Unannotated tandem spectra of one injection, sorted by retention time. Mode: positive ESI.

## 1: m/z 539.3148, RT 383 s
86.093(53) 104.107(404) 146.982(137) 184.074(97) 240.094(55) 337.201(54) 337.275(151) 483.248(1000) 484.247(54)

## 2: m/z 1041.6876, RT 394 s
104.106(198) 184.073(423) 478.329(58) 496.339(1000) 497.342(234) 528.345(43) 546.355(929) 547.358(264) 548.362(51) 1041.688(192)

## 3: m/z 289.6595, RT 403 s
104.105(610) 181.024(249) 184.072(840) 188.925(351) 196.927(304) 214.942(914) 237.991(440) 240.097(429) 256.004(1000) 272.990(385)

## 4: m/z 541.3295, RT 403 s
104.106(548) 146.981(161) 184.073(161) 216.977(60) 339.220(59) 339.288(248) 475.212(109) 485.263(1000) 486.266(56) 504.344(150)

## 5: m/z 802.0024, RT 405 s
104.106(444) 184.072(1000) 185.073(54) 339.288(53) 485.266(181) 486.270(48) 544.339(110) 545.344(83)

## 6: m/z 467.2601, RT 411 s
241.038(66) 292.294(94) 293.309(66) 337.212(104) 357.250(66) 367.198(101) 371.204(62) 409.186(95) 465.246(541) 467.261(1000)

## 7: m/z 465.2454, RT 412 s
149.061(64) 169.043(67) 184.068(71) 187.151(44) 195.065(60) 221.047(79) 292.300(98) 391.164(62) 409.178(114) 465.247(1000)

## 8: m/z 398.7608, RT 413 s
86.098(197) 124.999(152) 163.015(109) 184.073(137) 313.204(215) 319.197(307) 331.214(184) 337.208(1000) 338.209(172) 339.219(167)

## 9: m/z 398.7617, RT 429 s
163.016(159) 184.073(244) 216.978(78) 319.191(204) 320.195(102) 331.213(139) 337.204(1000) 338.208(87) 339.219(157) 355.214(83)

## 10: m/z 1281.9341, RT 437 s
184.073(1000) 185.075(52) 524.369(320) 525.374(113) 758.568(197) 759.569(101) 760.577(62) 1281.929(54)

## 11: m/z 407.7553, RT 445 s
125.000(144) 163.015(130) 174.994(64) 184.073(1000) 185.078(66) 189.003(74) 262.253(115) 264.265(251) 334.163(94) 336.169(67)

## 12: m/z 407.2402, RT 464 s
86.096(69) 124.998(91) 163.015(165) 184.074(1000) 185.076(101) 191.002(72) 262.254(75) 264.271(140) 351.181(49) 407.239(735)

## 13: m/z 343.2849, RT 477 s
86.097(53) 98.987(42) 125.000(277) 184.073(1000) 185.074(56) 264.270(632) 265.276(101)

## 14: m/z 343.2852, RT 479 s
86.095(75) 98.983(52) 124.997(179) 184.074(1000) 185.074(45) 264.269(362) 265.273(121)

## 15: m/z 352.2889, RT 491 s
98.983(44) 125.000(174) 184.072(1000) 185.079(41) 236.233(46) 264.267(482) 265.272(75)

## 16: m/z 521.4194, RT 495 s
101.057(127) 104.105(192) 135.115(104) 147.118(81) 171.122(64) 177.164(64) 184.074(1000) 221.143(62) 343.264(64) 503.416(67)

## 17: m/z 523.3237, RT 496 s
86.099(23) 104.106(25) 124.996(14) 143.004(14) 184.072(347) 185.077(19) 467.261(62) 521.308(127) 523.324(1000)

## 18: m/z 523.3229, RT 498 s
86.093(7) 104.103(8) 184.072(122) 185.078(8) 393.194(9) 411.198(6) 467.255(74) 468.263(23) 521.306(55) 523.324(1000)

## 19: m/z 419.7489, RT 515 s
125.001(556) 140.982(237) 156.998(153) 163.014(635) 174.994(218) 184.073(1000) 185.010(296) 189.004(304) 191.039(185) 225.019(234)

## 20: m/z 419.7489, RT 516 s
124.999(280) 130.999(163) 140.983(208) 157.015(208) 163.015(437) 169.017(149) 184.074(1000) 185.012(163) 189.008(180) 190.999(204)

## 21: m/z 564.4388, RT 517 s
86.097(59) 104.108(378) 124.999(212) 147.033(74) 166.057(46) 177.103(50) 184.072(1000) 193.993(49) 283.187(103) 564.433(509)

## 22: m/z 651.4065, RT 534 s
177.113(37) 184.071(174) 185.074(30) 186.079(30) 279.167(22) 519.257(22) 595.346(92) 596.344(40) 649.394(117) 651.405(1000)

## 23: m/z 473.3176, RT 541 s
83.057(56) 123.117(52) 249.066(357) 305.127(604) 307.130(65) 361.125(59) 361.189(1000) 362.163(84) 362.197(147) 417.246(146)

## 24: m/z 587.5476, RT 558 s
86.090(15) 184.072(19) 587.549(1000)

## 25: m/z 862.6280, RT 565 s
147.047(112) 184.074(321) 252.266(125) 264.267(1000) 265.272(183) 282.281(98) 299.060(60) 502.500(122) 520.509(367) 521.508(93)

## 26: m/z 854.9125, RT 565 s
133.085(66) 147.046(244) 177.113(61) 184.073(1000) 185.075(105) 191.071(70) 225.042(49) 305.983(88) 854.903(78)

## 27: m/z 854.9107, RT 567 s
133.086(43) 145.069(52) 147.046(154) 177.107(53) 184.073(1000) 185.074(75) 191.071(43) 267.999(41) 299.063(60) 305.979(108)

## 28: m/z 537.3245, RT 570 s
252.996(87) 253.043(733) 254.046(95) 282.281(402) 283.279(102) 309.104(917) 310.113(117) 365.167(1000) 366.170(128) 499.272(195)

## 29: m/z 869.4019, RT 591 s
133.086(219) 145.067(216) 147.046(679) 148.049(151) 177.113(285) 184.073(268) 191.074(377) 225.043(176) 866.355(161) 869.402(1000)

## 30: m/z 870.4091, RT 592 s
133.087(241) 145.067(182) 147.046(617) 177.112(391) 184.071(187) 189.096(234) 191.073(348) 221.137(215) 225.039(224) 870.405(1000)

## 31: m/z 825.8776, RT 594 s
133.086(225) 145.069(132) 147.048(437) 177.111(145) 184.071(1000) 189.096(160) 191.072(187) 225.041(104) 299.059(139) 825.869(447)

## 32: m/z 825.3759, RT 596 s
133.083(117) 147.046(305) 177.112(87) 184.073(1000) 185.074(90) 189.092(108) 191.072(103) 299.058(124) 657.369(93) 825.381(333)

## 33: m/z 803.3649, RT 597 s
146.981(316) 147.046(115) 184.073(1000) 599.498(92) 621.487(197) 622.489(99) 623.497(97) 745.477(171) 746.477(75) 803.364(203)

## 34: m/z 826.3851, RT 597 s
133.088(166) 147.046(218) 177.110(120) 184.072(1000) 189.095(112) 191.076(188) 225.045(99) 299.067(119) 481.261(102) 826.374(459)

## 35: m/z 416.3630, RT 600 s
123.077(51) 150.066(177) 151.075(1000) 152.079(68) 163.072(53) 164.085(57) 177.093(76) 191.108(218) 416.365(129)

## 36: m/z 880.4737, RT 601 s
145.068(75) 147.042(49) 184.075(126) 191.074(52) 285.006(73) 305.979(1000) 306.980(84) 307.994(74) 356.067(52) 880.470(220)

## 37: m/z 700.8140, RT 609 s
133.082(46) 147.042(41) 177.114(63) 184.071(1000) 185.077(71) 188.103(67) 283.179(69)

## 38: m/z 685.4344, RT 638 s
683.520(7) 685.435(1000)

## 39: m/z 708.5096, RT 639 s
439.203(223) 495.267(756) 496.264(333) 551.329(1000) 552.334(433) 553.337(88) 607.388(854) 608.389(368) 663.452(503) 664.459(254)

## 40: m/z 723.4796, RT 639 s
495.265(484) 496.269(172) 551.331(458) 552.332(235) 607.389(407) 608.391(168) 663.458(175) 664.453(123) 685.434(1000) 686.439(208)

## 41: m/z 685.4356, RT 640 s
685.435(1000)

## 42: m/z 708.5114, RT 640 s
439.201(245) 495.267(1000) 496.268(278) 551.327(886) 552.334(408) 607.389(736) 608.394(322) 609.396(87) 663.453(450) 664.454(227)

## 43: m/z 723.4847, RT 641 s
439.202(129) 495.265(674) 496.270(192) 551.325(712) 552.332(258) 607.392(551) 608.394(253) 663.449(251) 685.435(1000) 686.436(220)

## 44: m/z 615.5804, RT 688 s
331.009(42) 615.586(1000)

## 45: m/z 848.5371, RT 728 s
146.982(803) 184.073(679) 575.503(264) 597.485(532) 598.488(243) 721.480(606) 722.482(247) 780.553(1000) 781.556(496) 782.556(184)

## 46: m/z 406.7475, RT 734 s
125.000(352) 163.015(760) 174.991(154) 181.026(164) 184.073(580) 333.151(467) 334.170(181) 335.167(1000) 336.170(179) 351.161(196)

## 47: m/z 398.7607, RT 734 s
125.000(84) 163.016(185) 184.072(120) 313.207(61) 319.195(246) 331.216(143) 337.204(1000) 338.209(128) 339.217(56) 355.218(79)

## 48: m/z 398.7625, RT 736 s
125.000(118) 133.970(143) 163.015(186) 184.073(135) 313.205(81) 319.192(229) 331.216(156) 337.204(1000) 338.207(169) 355.215(80)

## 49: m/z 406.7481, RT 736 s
86.096(215) 125.000(334) 163.014(582) 184.073(551) 255.069(151) 331.137(235) 333.149(598) 335.165(1000) 336.169(199) 351.161(274)

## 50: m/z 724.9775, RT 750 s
582.016(106) 681.955(157) 683.949(273) 685.949(108) 701.962(1000) 702.964(150) 703.961(344) 704.964(62) 711.956(197) 713.959(85)

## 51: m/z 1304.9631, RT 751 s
622.035(85) 683.953(156) 685.948(66) 701.961(1000) 702.966(135) 703.960(442) 711.951(77) 712.970(42) 1304.980(130)

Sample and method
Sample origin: Homo sapiens
Mass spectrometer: maXis
This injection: material: plasma
Dataset: S aureus infection biomarkers
Accession: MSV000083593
